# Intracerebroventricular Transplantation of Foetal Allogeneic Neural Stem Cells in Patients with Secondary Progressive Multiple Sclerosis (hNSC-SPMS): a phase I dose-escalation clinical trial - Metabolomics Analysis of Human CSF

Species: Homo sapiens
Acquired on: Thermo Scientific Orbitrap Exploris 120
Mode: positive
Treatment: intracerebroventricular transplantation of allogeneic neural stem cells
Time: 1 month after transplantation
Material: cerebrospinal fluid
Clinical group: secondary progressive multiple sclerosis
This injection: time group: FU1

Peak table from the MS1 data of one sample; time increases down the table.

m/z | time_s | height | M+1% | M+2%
281.1384 | 135 | 2.9e5 | - | -
90.0085 | 135 | 8.6e4 | - | -
243.0839 | 135 | 7.4e4 | - | -
235.1329 | 136 | 1.7e5 | - | -
505.0870 | 136 | 1.5e5 | 37 | -
135.0030 | 136 | 4.0e5 | - | -
257.1148 | 136 | 3.5e5 | - | -
180.9898 | 136 | 1.6e5 | - | -
140.0683 | 136 | 1.4e5 | - | -
493.0425 | 136 | 6.6e4 | - | -
80.9479 | 136 | 6.3e4 | - | -
389.3141 | 136 | 6.0e4 | - | -
833.6512 | 136 | 5.5e4 | 74 | -
200.0004 | 136 | 5.2e4 | - | -
139.9633 | 136 | 4.8e4 | - | -
840.1578 | 136 | 4.6e4 | - | -
224.0633 | 136 | 7.5e5 | 6 | 7
299.0794 | 136 | 6.4e5 | - | -
299.0618 | 136 | 6.2e5 | - | -
159.9692 | 136 | 2.8e5 | - | -
281.0511 | 136 | 2.7e5 | - | -
338.0739 | 136 | 2.6e5 | - | -
322.0777 | 136 | 2.2e5 | - | -
390.9943 | 136 | 1.8e5 | - | -
337.1046 | 136 | 1.8e5 | - | -
339.0719 | 136 | 1.8e5 | - | -
369.0124 | 136 | 1.8e5 | - | -
332.1197 | 136 | 1.6e5 | - | -
315.0930 | 136 | 1.3e5 | - | -
186.9810 | 136 | 1.2e5 | - | -
264.0902 | 136 | 1.0e5 | - | -
248.0590 | 136 | 9.4e4 | - | -
300.0608 | 136 | 8.6e4 | - | -
181.9882 | 136 | 8.3e4 | - | -
410.0157 | 136 | 8.2e4 | - | -
301.0585 | 136 | 7.3e4 | - | -
338.1087 | 136 | 7.3e4 | - | -
458.9818 | 136 | 7.2e4 | - | -
138.9954 | 136 | 7.0e4 | - | -
183.9856 | 136 | 6.9e4 | - | -
